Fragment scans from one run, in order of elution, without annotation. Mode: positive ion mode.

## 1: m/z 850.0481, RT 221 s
++++ (> 50 %) | 808.000 850.042
+++ (20–50 %) | 808.999
++ (5–20 %) | 543.964 675.997 359.947 563.968 339.937 810.014 451.946 299.931
+ (≤ 5 %) | 696.006 226.914 234.965 693.994 480.877 595.465 340.978 460.983 236.969 593.445 246.917

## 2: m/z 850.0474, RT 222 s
++++ (> 50 %) | 808.003
+++ (20–50 %) | 850.049
++ (5–20 %) | 808.998 675.982 175.993
+ (≤ 5 %) | 543.954 655.971 563.961 677.977 358.241 248.913 229.926 227.923 339.937 167.940 299.928 288.131 390.998 329.970 247.926 442.994 359.941

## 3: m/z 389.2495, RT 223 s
++++ (> 50 %) | 389.247
++ (5–20 %) | 113.132 321.235 198.920 247.078 365.826 329.197 361.216 274.136 367.175 369.136
+ (≤ 5 %) | 308.148

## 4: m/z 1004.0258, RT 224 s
++++ (> 50 %) | 943.998
+++ (20–50 %) | 945.003
++ (5–20 %) | 86.060 922.008 293.174 627.167 790.013 349.211 314.101 733.924 108.054 286.989 620.031 942.322
+ (≤ 5 %) | 686.860 781.248 978.727 187.191 721.211 927.877 946.319 889.218

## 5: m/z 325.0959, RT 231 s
++++ (> 50 %) | 301.166 309.036 321.183 122.108 297.054 275.130 156.010 209.039 285.276 171.099 307.263
+++ (20–50 %) | 317.197 295.869 207.150

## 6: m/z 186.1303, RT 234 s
++++ (> 50 %) | 163.116
+++ (20–50 %) | 186.132 181.126 164.116
++ (5–20 %) | 121.070 182.132 125.062 127.094 119.971 167.140 158.116

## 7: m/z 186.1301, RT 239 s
++++ (> 50 %) | 163.118 186.131
+++ (20–50 %) | 181.130 79.024
++ (5–20 %) | 164.117 127.097

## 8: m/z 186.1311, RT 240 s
++++ (> 50 %) | 163.113
+++ (20–50 %) | 181.126
++ (5–20 %) | 164.114 145.103 168.106 179.981 93.036 169.108 181.002 168.136

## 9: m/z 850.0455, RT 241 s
++++ (> 50 %) | 807.996 850.049
++ (5–20 %) | 809.001 359.949 675.979 391.936 543.966 563.958 236.972 340.934 344.949 695.979
+ (≤ 5 %) | 655.987 668.969 574.376 216.963 576.990 776.515 250.915 299.967 471.963 563.996

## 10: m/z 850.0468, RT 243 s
++++ (> 50 %) | 808.007
+++ (20–50 %) | 850.040
++ (5–20 %) | 809.005 675.997 299.928 563.972 234.969 809.982 332.978 546.954 369.980 428.986 441.998
+ (≤ 5 %) | 246.926 300.931 444.987 563.939 340.932 236.966 655.998 225.930 297.935

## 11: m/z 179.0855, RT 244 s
++++ (> 50 %) | 179.085
++ (5–20 %) | 164.041

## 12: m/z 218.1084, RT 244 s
++++ (> 50 %) | 218.111 203.085
++ (5–20 %) | 207.172 134.008 133.924 215.078

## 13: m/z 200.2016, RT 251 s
++++ (> 50 %) | 200.203
++ (5–20 %) | 114.971

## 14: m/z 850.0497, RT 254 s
++++ (> 50 %) | 808.002 850.041
++ (5–20 %) | 675.984 809.000 319.936 245.938 543.971 451.947
+ (≤ 5 %) | 655.974 676.968 677.009 255.977 523.950 115.076 367.993 635.995 247.931 271.937 228.904 431.944 563.956 229.914

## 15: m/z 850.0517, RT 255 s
++++ (> 50 %) | 808.004
+++ (20–50 %) | 850.049
++ (5–20 %) | 809.009 227.922 675.973 583.993 479.108
+ (≤ 5 %) | 149.035 415.232 693.993 228.914 173.999 299.927 320.919 579.896 309.970 345.939 350.843 307.983 225.926 256.970 451.972

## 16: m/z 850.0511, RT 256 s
++++ (> 50 %) | 808.004 850.044
+++ (20–50 %) | 808.999
++ (5–20 %) | 431.944 471.969 543.964 676.003 359.943 675.969 563.967 340.923 319.938 693.995 194.003
+ (≤ 5 %) | 474.954 656.959 370.976 228.928 297.932 345.175 311.191 354.130

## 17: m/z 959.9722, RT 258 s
++++ (> 50 %) | 959.964
++ (5–20 %) | 957.982 941.005 401.199 465.081 826.992 273.936 480.981 684.815 348.200 903.017 534.002 489.927 171.033 371.216 790.927 596.215 610.969 333.232 719.975 578.189 882.006

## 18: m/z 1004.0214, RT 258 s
++++ (> 50 %) | 943.991
+++ (20–50 %) | 944.991
++ (5–20 %) | 945.992 88.112 178.891 997.616 601.825 922.010 725.468 733.343 423.897 583.011 804.060
+ (≤ 5 %) | 946.996 529.097 779.132 483.755 507.771 853.803 228.153 746.812

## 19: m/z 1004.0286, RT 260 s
++++ (> 50 %) | 943.995
++ (5–20 %) | 945.010 899.630 946.000 192.071 743.058 688.740 614.937 985.098 945.079 482.798 554.823
+ (≤ 5 %) | 976.979 932.280 518.771 803.057 737.090 826.654 946.887

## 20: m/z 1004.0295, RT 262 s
++++ (> 50 %) | 943.992
+++ (20–50 %) | 944.984
++ (5–20 %) | 852.614 247.935 238.158 267.095 356.893 980.749 567.058 344.971 871.661 601.934 927.199 503.281
+ (≤ 5 %) | 868.234 948.444 737.439

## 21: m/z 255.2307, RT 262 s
++++ (> 50 %) | 237.217
+++ (20–50 %) | 219.208 213.220 107.087 182.162
++ (5–20 %) | 216.198 93.073 213.188 143.104 157.119 238.231

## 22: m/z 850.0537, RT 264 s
++++ (> 50 %) | 807.998
+++ (20–50 %) | 850.053 675.980
++ (5–20 %) | 809.021 563.973 543.951 471.958 451.954
+ (≤ 5 %) | 676.979 810.013 348.975 159.018 583.970 299.925 335.948 452.946 245.945 289.154 182.012 813.267 227.923 230.923

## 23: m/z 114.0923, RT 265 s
++++ (> 50 %) | 114.089
++ (5–20 %) | 113.967 114.051

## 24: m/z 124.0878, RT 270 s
++++ (> 50 %) | 124.087
++ (5–20 %) | 100.944
+ (≤ 5 %) | 110.941

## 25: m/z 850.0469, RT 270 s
++++ (> 50 %) | 808.000
+++ (20–50 %) | 850.045
++ (5–20 %) | 809.010 675.976 563.967 431.954 339.928 230.923 324.937 254.963 210.921 545.985
+ (≤ 5 %) | 238.956 676.975 319.928 401.980 276.974 655.956 249.903 543.959 808.452 471.976

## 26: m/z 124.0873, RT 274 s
++++ (> 50 %) | 124.086
++ (5–20 %) | 107.074
+ (≤ 5 %) | 83.804

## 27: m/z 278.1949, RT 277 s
++++ (> 50 %) | 278.192
++ (5–20 %) | 205.099 191.080 149.015 178.081 179.091 234.135

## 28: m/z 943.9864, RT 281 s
++++ (> 50 %) | 943.996
++ (5–20 %) | 274.833 618.963 742.960 712.293 430.828 707.077 350.175 701.225
+ (≤ 5 %) | 502.249 387.865 717.671

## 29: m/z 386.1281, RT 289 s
++++ (> 50 %) | 386.124 230.113
+++ (20–50 %) | 229.106 231.129
++ (5–20 %) | 311.077 264.133 135.119 108.049 237.188 363.182 196.174 305.120 340.218 320.155 308.182 215.093
+ (≤ 5 %) | 216.088 230.941

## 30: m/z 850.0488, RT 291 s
++++ (> 50 %) | 808.004 850.052
++ (5–20 %) | 809.012 359.952 675.975 524.959
+ (≤ 5 %) | 810.006 319.943 635.966 543.952 337.942 320.916 451.954 543.984 401.953 299.926 245.949 265.024 523.962 278.911 431.950 276.967

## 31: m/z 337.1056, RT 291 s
++++ (> 50 %) | 331.210 279.153 264.119 279.120 320.258 277.108 275.208 335.214
+++ (20–50 %) | 332.212

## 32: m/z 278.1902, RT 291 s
++++ (> 50 %) | 278.186
+++ (20–50 %) | 195.146
++ (5–20 %) | 260.169 117.072 111.075 233.128 229.992 209.110 149.027

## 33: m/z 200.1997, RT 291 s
++++ (> 50 %) | 200.198
+++ (20–50 %) | 139.076

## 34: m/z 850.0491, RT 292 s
++++ (> 50 %) | 808.003
+++ (20–50 %) | 850.047 809.004
++ (5–20 %) | 675.980 227.927 230.926 563.976 541.229 299.926
+ (≤ 5 %) | 307.208 245.936 431.945 416.931 440.975 229.933 357.941 297.932 359.955 635.988 317.206 655.947 317.181

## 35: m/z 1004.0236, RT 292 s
++++ (> 50 %) | 944.003
++ (5–20 %) | 944.998 233.981 335.970 430.104 330.237 339.104 362.120 554.117 163.000 945.986 651.372 660.920 736.944 465.100
+ (≤ 5 %) | 608.832 829.466 815.432 295.025 949.022 747.900 637.290

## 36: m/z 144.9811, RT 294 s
++++ (> 50 %) | 144.984 121.969
+++ (20–50 %) | 131.964

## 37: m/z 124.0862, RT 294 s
++++ (> 50 %) | 124.084
++ (5–20 %) | 97.099

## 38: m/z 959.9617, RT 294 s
++++ (> 50 %) | 959.966
+++ (20–50 %) | 958.000
++ (5–20 %) | 927.713 647.960 323.153 549.897 685.754 908.320 789.969 919.216 804.251 482.163 627.256 815.015 924.148 232.092 189.933 588.347 882.935 710.582 251.077 687.296

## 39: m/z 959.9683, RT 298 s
++++ (> 50 %) | 959.965
+++ (20–50 %) | 314.210 957.990 336.123 321.217 396.125
++ (5–20 %) | 647.090 556.660 537.066 654.388 823.406 621.925 946.063 743.965 285.007 828.395 620.979 650.238 667.954 515.198 292.934
+ (≤ 5 %) | 714.913

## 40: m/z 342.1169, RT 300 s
++++ (> 50 %) | 268.094
++ (5–20 %) | 280.063 316.084 269.099 298.072 334.105 241.106
+ (≤ 5 %) | 213.114 286.105 335.102 212.112 252.074 281.062 284.053 325.041 288.202 286.044 235.975 285.093 185.115 288.027 168.082

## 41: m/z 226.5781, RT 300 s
++++ (> 50 %) | 113.964 213.096 131.972 209.112
+++ (20–50 %) | 139.986 216.255
++ (5–20 %) | 216.236

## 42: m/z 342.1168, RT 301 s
++++ (> 50 %) | 268.096
+++ (20–50 %) | 212.106
++ (5–20 %) | 269.106 316.086 298.076 333.108 334.097 163.075 296.033 280.062 240.104 268.135
+ (≤ 5 %) | 305.082 156.079 185.109 105.031 184.112 314.081 286.033 226.130 163.113 281.068

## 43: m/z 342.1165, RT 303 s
++++ (> 50 %) | 268.096
+++ (20–50 %) | 280.067 269.097 316.082 342.116
++ (5–20 %) | 334.100 328.078 286.113 296.026 305.083 184.106 317.088 333.094 332.057 336.101 270.105 270.849 328.029 241.240 272.242 271.078 184.126

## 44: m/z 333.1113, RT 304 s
++++ (> 50 %) | 268.097 280.064
+++ (20–50 %) | 322.096 331.163 298.085 285.171 304.968 184.113
++ (5–20 %) | 313.165 331.201 307.962

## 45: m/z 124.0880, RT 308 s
++++ (> 50 %) | 124.085
+++ (20–50 %) | 114.970

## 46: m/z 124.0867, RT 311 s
++++ (> 50 %) | 124.088
++ (5–20 %) | 123.049 124.038 123.965 123.109

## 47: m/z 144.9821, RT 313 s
++++ (> 50 %) | 121.966 144.981
++ (5–20 %) | 123.964 124.753

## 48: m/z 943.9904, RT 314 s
++++ (> 50 %) | 943.987
++ (5–20 %) | 189.002 651.403 524.138 435.727 365.143 401.158 415.203 481.187 742.773 264.981 802.963 649.085
+ (≤ 5 %) | 872.824 182.100 267.215 618.963 431.118 511.185 823.993 880.200 705.953

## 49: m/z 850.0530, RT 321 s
++++ (> 50 %) | 807.992
+++ (20–50 %) | 850.043
++ (5–20 %) | 675.974 808.995 343.078 543.961 248.917 320.914 236.952 227.927 451.946 228.917 410.842 809.989 752.973
+ (≤ 5 %) | 170.938 677.007 369.086 436.937 790.002 319.940 587.939

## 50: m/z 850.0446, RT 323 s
++++ (> 50 %) | 808.000
++ (5–20 %) | 809.017 675.982 319.930
+ (≤ 5 %) | 810.014 248.914 320.903 234.973 471.972 431.942 359.965 451.941 228.937 311.003 257.951 448.905 696.999 324.927 655.995 592.893 677.989 453.948

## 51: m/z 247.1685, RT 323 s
++++ (> 50 %) | 247.166
+++ (20–50 %) | 124.092 125.091
++ (5–20 %) | 126.968 229.184 217.140 207.063

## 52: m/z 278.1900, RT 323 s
++++ (> 50 %) | 278.187
+++ (20–50 %) | 117.070 93.070 233.126
++ (5–20 %) | 234.136 236.169 217.089 207.047

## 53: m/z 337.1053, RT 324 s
++++ (> 50 %) | 337.107
++ (5–20 %) | 335.225 330.207 247.159 233.064 332.214
+ (≤ 5 %) | 247.955 237.106

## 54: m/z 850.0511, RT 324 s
++++ (> 50 %) | 808.002
+++ (20–50 %) | 850.049 808.992
++ (5–20 %) | 675.991 695.979 543.966 655.949 368.976 451.941 563.974 359.950 317.935 655.991 236.957 231.111 523.939 411.943 297.934 248.984 451.989 462.981 370.971

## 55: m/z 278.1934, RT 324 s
++++ (> 50 %) | 278.194
+++ (20–50 %) | 233.127 124.119 91.055 135.083 261.066
++ (5–20 %) | 103.053 216.883 259.118 166.084
+ (≤ 5 %) | 217.120

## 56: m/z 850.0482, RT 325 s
++++ (> 50 %) | 808.007
+++ (20–50 %) | 809.009 850.051
++ (5–20 %) | 675.997 451.951 320.918 317.953 563.966 635.981 328.971 319.934 291.945 810.002 340.931
+ (≤ 5 %) | 437.198 656.001 240.967 360.936 598.866 245.936 248.920 607.982

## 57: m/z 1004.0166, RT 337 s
++++ (> 50 %) | 944.002
+++ (20–50 %) | 944.992
++ (5–20 %) | 718.225 464.177 151.980 748.889 858.034 943.912 256.937 677.999 925.040 946.474 482.247 945.987 175.881 944.124 425.191

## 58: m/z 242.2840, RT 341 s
++++ (> 50 %) | 242.282
++ (5–20 %) | 205.199 190.959 173.151 181.193 193.986 219.924 200.197 195.137

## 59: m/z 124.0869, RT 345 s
++++ (> 50 %) | 124.089
+++ (20–50 %) | 83.063

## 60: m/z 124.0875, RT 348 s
++++ (> 50 %) | 124.088
++ (5–20 %) | 124.037 123.086
+ (≤ 5 %) | 124.320

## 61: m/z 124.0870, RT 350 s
++++ (> 50 %) | 124.088
++ (5–20 %) | 123.965

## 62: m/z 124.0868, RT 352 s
++++ (> 50 %) | 124.087
+++ (20–50 %) | 123.963
++ (5–20 %) | 124.046 123.079

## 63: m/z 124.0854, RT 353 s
++++ (> 50 %) | 124.087
++ (5–20 %) | 113.961 84.961

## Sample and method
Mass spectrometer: maXis
Preparation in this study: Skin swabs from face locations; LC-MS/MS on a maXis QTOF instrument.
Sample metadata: run type: pooled QC
Project: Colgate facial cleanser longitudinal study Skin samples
